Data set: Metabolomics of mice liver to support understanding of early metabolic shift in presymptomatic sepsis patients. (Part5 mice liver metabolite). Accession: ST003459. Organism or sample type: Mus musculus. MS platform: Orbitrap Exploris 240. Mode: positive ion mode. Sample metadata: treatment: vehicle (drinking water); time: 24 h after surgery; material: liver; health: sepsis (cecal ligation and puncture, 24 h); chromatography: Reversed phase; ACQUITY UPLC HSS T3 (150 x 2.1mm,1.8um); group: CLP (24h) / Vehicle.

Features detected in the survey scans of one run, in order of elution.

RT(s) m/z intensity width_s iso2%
95 255.145 8.1e5 3 -
95 215.016 2.1e5 3 -
95 169.097 2.0e5 4 -
95 152.071 1.2e5 4 -
96 237.090 2.3e5 4 -
96 205.118 1.2e5 3 -
96 521.106 5.0e5 4 52
96 74.096 2.9e5 9 -
96 132.958 1.5e5 5 -
97 132.102 7.5e5 3 -
97 277.103 4.5e5 4 -
97 259.093 3.8e5 4 -
97 292.018 3.4e5 4 42
97 252.078 2.5e5 3 -
97 302.026 1.4e5 3 -
97 268.052 1.4e5 3 -
98 246.091 1.4e5 4 -
98 158.045 1.1e5 3 -
99 84.044 3.8e5 8 -
99 116.107 1.5e5 4 -
99 175.108 1.8e5 4 -
100 217.118 2.8e5 4 -
100 198.089 1.2e5 4 -
101 88.076 2.4e5 205 -
101 288.228 1.3e5 4 -
102 89.964 6.4e5 17 -
102 188.115 1.4e5 4 -
104 74.096 1.3e6 4 -
104 141.066 1.0e6 4 -
104 189.123 6.1e5 4 -
104 248.113 5.0e5 4 -
104 248.160 1.7e5 4 -
104 190.144 1.4e5 4 -
105 204.147 2.1e5 4 -
106 281.107 3.8e5 3 -
106 302.067 2.0e5 4 -
107 187.108 9.7e5 4 -
107 69.045 4.5e5 36 -
107 147.076 2.4e5 4 -
108 232.129 5.4e5 4 -
108 317.193 1.8e5 4 -
108 140.071 1.7e5 3 -
108 263.106 1.4e5 4 -
108 72.080 1.2e6 3 -
108 173.092 1.5e5 4 -
108 360.224 1.1e5 4 -
109 278.117 1.3e5 3 -
109 375.709 1.1e5 3 -
110 81.053 7.8e5 8 -
110 218.011 6.2e5 3 -
110 253.129 5.4e5 3 -
110 289.085 3.3e5 3 -
110 324.059 1.9e5 3 -
110 123.055 1.9e5 24 -
110 405.156 3.8e5 3 -
110 363.151 3.4e5 3 -
110 101.060 1.9e5 4 -
111 278.153 1.2e6 3 -
111 389.104 3.8e5 3 -
111 204.098 1.2e5 3 -
112 177.087 1.2e6 3 -
112 274.661 1.3e5 3 -
112 199.069 1.2e5 3 -
112 144.048 7.5e5 2 -
112 418.157 7.5e5 5 -
112 104.071 7.1e5 3 -
112 287.117 2.8e5 3 -
112 684.256 2.1e5 3 -
112 347.204 1.8e5 3 -
112 667.229 1.8e5 2 -
112 159.013 1.2e5 39 -
112 163.060 1.1e5 4 -
113 222.112 1.1e6 6 5
113 260.172 3.7e5 3 -
113 167.091 3.2e5 15 -
113 73.969 3.1e5 6 -
113 289.187 2.2e5 3 -
113 305.182 1.1e5 3 -
114 255.145 4.6e5 3 -
114 180.069 4.4e5 3 -
114 245.113 2.7e5 3 -
114 256.275 2.6e5 3 -
114 207.098 2.4e5 3 -
114 244.111 1.9e5 3 -
114 88.039 1.6e5 4 -
114 140.143 1.4e5 3 -
114 383.105 1.4e5 2 -
114 205.118 1.2e6 3 -
114 246.156 1.0e6 3 -
114 267.137 3.8e5 3 -
114 74.060 2.1e5 11 -
114 185.128 1.7e5 8 -
114 174.087 1.6e5 4 -
115 134.081 6.1e5 3 -
115 276.155 2.9e5 4 -
115 132.958 2.8e5 43 -
115 241.130 2.0e5 3 -
115 369.250 1.4e5 8 -
115 119.959 1.3e5 18 -
116 176.103 7.5e5 3 -
116 262.001 1.7e5 3 -
117 130.086 6.6e5 3 -
117 184.058 1.8e5 3 -
118 195.086 8.8e5 3 -
118 127.039 6.3e5 3 -
118 233.042 5.1e5 4 7
118 173.092 4.9e5 3 5
118 295.011 4.5e5 3 -
118 97.028 4.2e5 3 -
118 246.181 3.4e5 3 -
118 238.109 1.7e5 3 -
118 69.033 1.5e5 3 -
118 109.028 1.1e5 3 -
118 317.218 1.1e5 3 -
119 333.213 3.6e5 3 -
119 203.103 1.3e5 12 -
119 276.166 1.3e5 3 -
119 394.936 1.1e5 3 -
120 272.172 2.1e5 4 -
121 205.100 1.3e6 3 5
122 264.873 2.0e5 6 -
122 263.889 1.8e5 6 -
122 150.969 1.5e5 49 -
123 418.157 7.1e5 16 3
124 186.112 1.3e5 5 -
125 144.065 1.1e6 4 -
125 172.060 8.5e5 4 -
125 130.050 6.4e5 4 -
125 211.069 5.4e5 3 -
125 102.055 1.6e5 4 -
125 171.076 1.6e5 4 -
125 251.070 1.2e5 3 -
125 189.073 2.6e5 6 -
126 190.964 1.2e6 4 4
126 162.969 2.6e5 4 -
126 144.958 2.4e5 4 -
126 233.149 2.3e5 4 -
126 308.899 1.9e5 6 9
126 234.990 1.4e5 3 -
126 208.974 1.2e5 4 -
127 233.113 9.2e5 4 -
127 89.964 5.8e5 14 -
127 73.969 2.8e5 7 -
128 264.101 2.5e5 4 -
128 115.963 1.1e5 104 -
130 161.130 1.6e5 4 -
130 230.113 3.0e5 4 -
130 119.959 1.1e5 10 -
131 189.123 3.3e5 4 -
131 96.044 1.4e5 8 -
132 114.091 2.5e5 146 -
132 140.082 3.0e5 4 -
132 201.123 1.1e5 5 -
134 246.156 3.1e5 5 -
135 123.055 2.1e5 57 -
135 141.959 1.6e5 6 -
136 457.169 1.2e5 5 -
138 186.112 2.1e5 4 -
139 89.964 6.7e5 18 -
140 249.983 2.3e5 4 -
141 104.053 1.4e6 4 5
141 102.055 1.6e5 4 -
142 333.188 2.7e5 5 -
143 132.102 1.2e5 5 -
145 237.090 2.1e5 4 -
145 274.187 5.0e5 4 -
146 85.028 1.7e5 4 -
147 260.160 1.8e5 4 -
148 145.049 1.1e6 5 -
148 85.028 9.8e5 4 -
148 205.121 3.7e5 4 -
149 260.197 6.9e5 4 -
149 90.055 1.9e5 5 -
149 141.066 1.2e5 6 -
149 144.102 1.1e5 4 -
149 161.092 8.3e5 4 -
149 73.969 3.4e5 11 -
149 257.248 1.3e5 231 -
149 183.074 1.1e5 4 -
151 113.034 1.9e5 4 -
152 276.101 1.3e5 4 -
154 276.167 4.7e5 4 -
155 89.964 6.8e5 6 -
156 118.086 9.0e5 34 -
156 120.065 1.2e5 5 -
157 218.113 6.9e5 5 -
157 200.103 6.4e5 4 -
157 201.087 5.4e5 4 -
157 191.103 2.6e5 4 -
158 229.975 1.8e5 4 -
160 269.161 2.1e5 5 -
160 306.159 5.0e5 5 4
160 86.096 1.5e5 6 -
161 114.055 1.2e6 4 -
163 89.964 6.8e5 7 -
163 260.197 1.4e6 5 1
163 304.162 1.4e5 5 -
167 269.161 4.4e5 5 -
168 217.129 2.2e5 4 -
169 89.964 7.1e5 7 -
169 124.039 2.2e5 5 -
169 309.138 2.8e5 4 4
169 73.969 2.7e5 72 -
169 188.074 1.5e5 5 -
170 133.049 6.9e5 2 -
170 115.039 2.7e5 3 -
171 87.044 1.2e5 6 -
172 133.050 1.1e6 4 -
172 150.076 8.6e5 5 -
172 85.028 2.7e5 5 -
172 73.028 1.7e5 5 -
172 182.102 1.6e5 5 -
172 248.124 3.9e5 6 -
172 84.044 2.4e5 30 -
176 89.964 7.6e5 8 -
183 247.129 9.9e5 5 1
185 118.086 8.9e5 14 -
185 72.081 2.4e5 5 -
187 204.087 1.2e5 5 -
191 212.113 9.5e5 4 2
191 163.060 6.7e5 4 -
191 217.068 4.5e5 4 -
191 145.050 1.2e5 4 -
196 135.969 4.5e5 72 -
197 306.159 2.1e5 5 -
197 118.086 8.6e5 24 -
198 191.103 7.3e5 5 -
200 80.049 4.8e5 55 -
200 278.117 2.7e5 5 -
201 112.051 8.2e5 5 -
201 244.093 4.8e5 5 -
203 251.106 3.1e5 6 -
207 275.160 2.1e5 5 -
210 246.145 3.3e5 5 -
211 304.162 1.6e5 5 -
212 89.964 7.9e5 25 -
212 201.087 1.8e5 5 -
213 175.108 3.9e5 5 -
213 205.118 1.7e5 5 -
214 107.070 1.6e5 6 -
214 72.081 1.6e5 5 -
216 84.044 2.1e5 29 -
217 221.113 1.4e5 5 -
218 190.071 1.6e5 5 -
218 130.050 1.5e5 6 -
219 282.883 1.3e5 119 -
219 176.972 2.3e5 140 -
220 118.086 8.5e5 3 -
222 136.062 3.6e5 5 -
224 278.572 2.8e5 7 -
224 177.956 1.6e5 121 -
224 556.138 1.1e5 7 -
225 89.964 8.1e5 10 -
225 264.873 3.1e5 119 -
225 263.889 2.5e5 100 -
227 246.145 5.7e5 5 -
228 132.102 9.9e5 2 -
231 232.027 2.4e5 5 10
231 84.044 1.7e5 3 -
231 69.070 1.6e5 5 -
231 116.107 4.3e5 5 -
235 118.086 9.0e5 14 -
235 89.964 7.5e5 5 -
235 218.139 3.7e5 6 -
237 89.964 7.3e5 5 -
237 232.129 1.1e5 5 -
239 84.044 1.8e5 10 -
240 73.969 2.7e5 13 -
240 313.310 1.4e5 320 -
241 248.149 1.3e5 5 -
242 242.090 3.7e5 5 10
243 95.153 7.6e5 4 2
243 189.123 5.8e5 4 -
243 191.103 2.2e5 5 -
243 144.102 1.4e5 6 -
244 140.152 1.6e5 5 -
245 260.172 1.2e6 6 -
246 118.086 1.1e6 12 -
247 89.964 7.0e5 7 -
247 150.055 4.2e5 7 -
248 132.102 8.0e5 2 -
248 168.065 4.1e5 7 -
248 69.045 5.1e5 102 -
248 201.087 1.5e5 6 -
251 73.969 2.9e5 3 -
251 162.956 2.3e5 118 -
251 384.188 1.6e5 6 -
251 163.940 1.1e5 97 -
251 277.024 1.1e5 5 -
252 80.049 1.2e6 6 -
252 232.027 7.5e5 5 11
252 87.100 6.6e5 5 -
252 447.203 4.2e5 4 -
252 345.225 3.1e5 5 -
252 317.116 2.4e5 4 20
252 317.182 2.4e5 4 -
252 448.209 2.3e5 3 -
252 578.297 1.7e5 3 -
252 763.311 1.5e5 3 -
252 363.121 1.4e5 4 -
252 502.130 1.2e5 3 -
252 362.114 1.1e5 5 -
253 73.969 2.8e5 6 -
253 221.095 2.6e5 5 -
254 118.966 1.5e5 45 -
254 237.090 1.4e5 4 -
255 89.964 4.9e5 5 -
255 367.144 2.6e5 3 -
255 143.081 2.0e5 3 -
255 117.959 1.3e6 7 -
255 215.994 1.2e5 2 -
256 219.134 1.0e6 4 -
256 74.096 4.0e5 6 -
256 268.141 1.8e5 4 -
257 342.177 1.6e5 3 -
257 86.060 1.4e5 5 -
257 114.055 1.4e5 6 -
257 138.043 6.2e5 4 -
257 90.055 6.0e5 3 -
257 175.002 4.2e5 4 -
257 132.065 3.0e5 4 -
257 236.971 2.1e5 3 -
257 119.959 1.5e5 17 -
258 441.155 2.0e5 3 -
258 380.112 1.2e5 3 -
259 118.086 1.0e6 15 -
259 232.129 9.6e5 4 -
259 335.006 5.8e5 5 41
260 69.045 4.6e5 22 -
260 382.717 2.6e5 2 -
260 259.171 2.1e5 2 -
260 193.064 1.4e5 3 -
260 181.026 1.1e5 3 -
261 215.994 1.7e5 4 -
262 117.959 1.2e6 9 -
262 89.964 4.7e5 11 -
262 317.193 1.7e5 2 -
262 148.977 1.7e5 62 -
262 319.140 1.4e5 3 -
262 146.118 4.1e5 11 -
263 152.107 4.4e5 7 -
263 192.102 1.5e5 3 -
263 139.050 1.4e5 4 -
264 112.051 8.5e5 3 -
264 167.091 6.3e5 10 -
264 246.145 4.8e5 3 -
264 226.082 3.3e5 3 -
264 200.128 1.7e5 3 -
264 264.101 1.7e5 3 -
264 228.134 1.7e5 3 -
264 229.118 1.6e5 3 -
265 189.073 5.6e5 9 -
265 403.230 3.2e5 3 -
265 201.123 1.2e5 3 -
265 136.076 1.3e6 3 -
265 123.044 4.1e5 3 -
265 395.232 3.6e5 3 -
265 147.044 3.4e5 3 -
265 282.006 2.9e5 3 -
265 269.113 2.7e5 3 -
265 472.749 2.7e5 2 -
265 73.969 2.6e5 5 -
265 119.049 2.0e5 3 -
265 204.063 1.7e5 3 -
266 289.151 5.1e5 3 -
266 134.081 1.4e5 3 -
266 272.124 1.3e5 3 -
267 205.118 4.3e5 3 -
267 187.108 3.6e5 3 -
267 158.154 1.0e6 3 -
267 207.080 5.2e5 3 -
267 258.181 3.5e5 3 -
267 233.113 2.0e5 3 -
267 230.125 1.3e5 2 -
268 345.225 4.1e5 3 -
268 104.053 3.4e5 4 -
269 126.066 1.2e6 3 -
269 269.161 1.2e6 4 -
269 117.959 1.1e6 3 -
269 290.182 4.5e5 3 -
269 89.964 3.5e5 36 -
269 74.060 2.4e5 3 -
269 236.113 1.2e6 3 -
269 186.076 7.3e5 3 -
269 304.139 4.1e5 3 -
269 258.095 3.7e5 3 -
269 126.055 2.4e5 3 -
269 144.065 2.1e5 4 -
269 323.154 1.7e5 2 -
269 138.055 1.5e5 3 -
269 168.065 1.1e5 4 -
270 318.177 8.3e5 3 -
270 186.124 5.9e5 3 -
270 336.711 4.6e5 2 -
270 374.204 1.9e5 2 -
270 388.255 1.4e5 3 -
270 407.207 1.1e5 3 -
271 68.129 8.0e5 2 -
271 227.103 6.2e5 3 -
271 217.118 6.1e5 3 -
